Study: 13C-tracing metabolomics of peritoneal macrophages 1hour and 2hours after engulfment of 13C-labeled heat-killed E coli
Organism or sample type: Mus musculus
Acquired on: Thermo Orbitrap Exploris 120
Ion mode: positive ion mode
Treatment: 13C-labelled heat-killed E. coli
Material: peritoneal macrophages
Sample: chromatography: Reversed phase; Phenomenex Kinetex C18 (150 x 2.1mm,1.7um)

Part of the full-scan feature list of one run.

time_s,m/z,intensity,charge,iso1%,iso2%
80,110.020,8.0e5,-,-,-
80,120.081,3.2e5,-,-,-
80,159.969,2.2e5,-,-,-
81,102.034,5.5e5,-,-,-
81,90.009,1.0e5,-,-,-
81,99.531,3.3e5,-,-,-
81,236.939,6.0e4,-,-,-
82,81.521,8.9e5,-,-,-
82,87.004,1.4e5,-,-,-
82,156.966,1.1e5,-,-,-
82,113.964,4.5e5,1,3,-
82,172.956,9.4e4,-,-,-
82,71.029,5.1e4,-,-,-
83,118.528,1.3e5,-,-,-
83,88.509,9.7e4,-,-,-
83,223.064,8.9e4,-,-,-
83,87.081,1.2e5,-,-,-
83,81.521,8.7e5,-,-,-
84,182.985,4.8e5,-,-,-
84,141.959,4.6e5,1,4,-
84,70.013,3.8e5,-,-,-
84,224.988,5.0e4,-,-,-
84,109.023,5.8e4,-,-,-
84,219.134,5.9e5,-,-,-
86,176.013,7.0e4,-,-,-
87,97.515,1.7e5,-,-,-
87,110.522,7.7e4,-,-,-
88,110.542,9.5e4,-,-,-
89,295.129,5.9e4,-,-,-
90,249.127,1.3e5,-,-,-
90,219.134,8.6e5,1,10,-
91,195.993,1.8e5,-,-,-
91,83.038,6.5e4,-,-,-
93,99.531,2.8e5,-,-,-
93,141.114,2.8e5,-,-,-
93,246.145,2.1e5,1,12,-
93,81.521,7.9e5,-,-,-
94,130.967,1.8e5,-,-,-
94,182.962,8.1e4,-,-,-
95,99.512,1.1e6,-,-,-
95,110.522,6.9e4,-,-,-
95,485.812,7.3e4,1,22,-
96,199.988,2.7e5,-,-,-
96,110.522,6.7e4,-,-,-
96,201.008,2.5e5,1,7,-
96,260.161,1.7e5,1,15,-
97,176.972,4.5e5,-,-,-
97,186.956,6.9e5,-,-,-
97,200.972,3.7e5,-,-,-
97,184.961,4.9e4,-,-,-
97,223.988,4.7e5,-,-,-
97,572.767,9.6e4,-,-,-
97,572.516,6.5e4,-,-,-
97,467.801,6.2e4,1,24,-
98,102.128,1.7e5,-,-,-
98,204.967,1.1e5,-,-,-
99,194.118,2.1e5,-,-,-
99,367.703,9.3e4,-,-,-
99,578.275,1.9e5,-,-,-
99,578.024,1.4e5,2,90,-
99,223.108,1.0e6,1,12,-
99,203.139,7.4e5,1,10,-
99,81.521,7.3e5,-,-,-
99,237.123,3.5e5,1,12,-
99,189.123,2.1e5,1,9,-
99,281.150,1.3e5,1,14,-
99,322.690,7.7e4,-,-,-
99,720.389,5.4e4,-,-,-
99,210.112,5.3e4,-,-,-
99,288.192,5.1e4,-,-,-
99,546.251,1.5e5,-,-,-
99,757.412,7.3e4,-,-,-
99,546.502,6.1e4,-,-,-
100,111.020,8.7e5,-,-,-
100,485.438,6.1e5,-,-,-
100,494.258,4.6e5,-,-,-
100,494.008,4.3e5,2,54,-
100,395.407,4.3e5,-,-,-
100,395.608,4.2e5,-,-,-
100,485.238,4.0e5,-,-,-
100,606.546,3.9e5,-,-,-
100,485.639,3.6e5,-,-,-
100,606.296,3.4e5,2,78,-
100,395.808,2.2e5,-,-,-
100,224.631,2.0e5,2,24,-
100,517.275,9.8e4,-,-,-
100,396.009,9.4e4,-,-,-
100,100.011,9.2e4,-,-,-
100,494.759,9.0e4,-,-,-
100,350.185,7.8e4,-,-,-
100,233.150,5.9e5,1,11,-
100,638.807,5.7e5,-,-,-
100,638.556,4.5e5,2,104,-
100,622.326,3.1e5,-,-,-
100,498.062,2.7e5,-,-,-
100,497.862,2.5e5,-,-,-
100,622.075,2.3e5,2,82,-
100,253.142,2.0e5,2,20,-
100,498.263,1.9e5,-,-,-
100,639.308,1.8e5,-,-,-
100,394.221,1.7e5,-,-,-
100,366.206,1.6e5,-,-,-
100,498.463,1.1e5,-,-,-
100,247.129,2.0e5,1,10,-
100,261.145,1.9e5,1,10,-
100,365.861,1.1e5,3,45,-
100,274.648,9.3e4,-,-,-
100,231.170,8.5e4,-,-,-
100,534.064,1.0e6,-,-,-
100,533.663,1.0e6,-,-,-
100,110.020,9.2e5,-,-,-
100,667.078,7.7e5,2,41,-
100,666.828,6.0e5,2,108,-
100,534.265,5.4e5,-,-,-
100,590.302,8.6e4,-,-,-
101,606.783,2.3e5,-,-,-
101,384.772,3.2e5,-,-,-
101,221.170,1.8e5,-,-,-
101,351.243,1.5e5,3,76,-
101,556.480,1.3e5,-,-,-
101,432.824,1.2e5,-,-,-
101,578.052,1.1e6,-,-,-
101,646.484,1.0e6,-,-,-
101,924.479,9.7e5,1,25,-
101,679.067,9.1e5,-,-,-
101,754.231,8.8e5,-,-,-
101,565.925,8.7e5,-,-,-
101,646.914,8.5e5,-,-,-
101,925.080,8.2e5,-,-,-
101,679.210,7.6e5,-,-,-
101,565.799,7.3e5,2,38,-
101,792.077,7.1e5,-,-,-
101,679.353,6.4e5,-,-,-
101,754.064,6.0e5,3,101,-
101,791.910,6.0e5,3,132,-
101,678.924,5.9e5,-,-,-
101,263.684,5.7e5,2,20,-
101,754.565,4.8e5,-,-,-
101,566.175,4.7e5,-,-,-
101,925.281,4.5e5,-,-,-
101,792.411,4.4e5,-,-,-
101,647.057,4.3e5,-,-,-
101,263.935,4.0e5,-,-,-
101,749.391,3.8e5,-,-,-
101,578.928,3.6e5,1,40,-
101,662.918,3.6e5,-,-,-
101,681.069,3.5e5,-,-,-
101,773.069,3.5e5,-,-,-
101,594.184,3.3e5,2,47,-
101,642.336,3.3e5,-,-,-
101,642.479,3.3e5,-,-,-
101,594.434,3.2e5,-,-,-
101,85.638,3.1e5,-,-,-
101,679.496,3.1e5,-,-,-
101,642.622,2.9e5,-,-,-
101,791.743,2.9e5,1,62,-
101,772.902,2.8e5,3,107,-
101,681.212,2.8e5,-,-,-
101,663.061,2.8e5,-,-,-
101,749.224,2.8e5,3,90,-
101,794.246,2.7e5,3,84,-
101,794.413,2.7e5,2,64,-
101,85.656,2.7e5,-,-,-
101,313.930,2.7e5,-,-,-
101,678.780,2.6e5,1,34,-
101,670.921,2.6e5,-,-,-
101,594.309,2.5e5,-,-,-
101,73.451,2.4e5,-,-,-
101,85.619,2.3e5,-,-,-
101,680.926,2.3e5,-,-,-
101,594.560,2.2e5,-,-,-
101,681.355,2.1e5,-,-,-
101,642.766,2.1e5,-,-,-
101,779.553,2.0e5,3,80,-
101,773.404,2.0e5,-,-,-
101,749.725,1.9e5,-,-,-
101,671.064,1.9e5,-,-,-
101,779.720,1.9e5,2,54,-
101,679.640,1.7e5,-,-,-
101,242.175,1.6e5,-,-,-
101,782.406,1.6e5,3,104,-
101,782.573,1.6e5,-,-,-
101,503.267,1.6e5,-,-,-
101,562.295,1.5e5,-,-,-
101,596.061,1.5e5,-,-,-
101,950.291,1.5e5,-,-,-
101,580.053,1.4e5,-,-,-
101,663.205,1.4e5,-,-,-
101,73.467,1.4e5,-,-,-
101,668.332,1.4e5,-,-,-
101,794.747,1.3e5,-,-,-
101,73.388,1.3e5,-,-,-
101,670.778,1.3e5,-,-,-
101,642.192,1.3e5,-,-,-
101,580.178,1.3e5,-,-,-
101,905.076,1.2e5,-,-,-
101,749.057,1.2e5,1,51,-
101,562.170,1.2e5,-,-,-
101,668.475,1.2e5,-,-,-
101,681.498,1.1e5,-,-,-
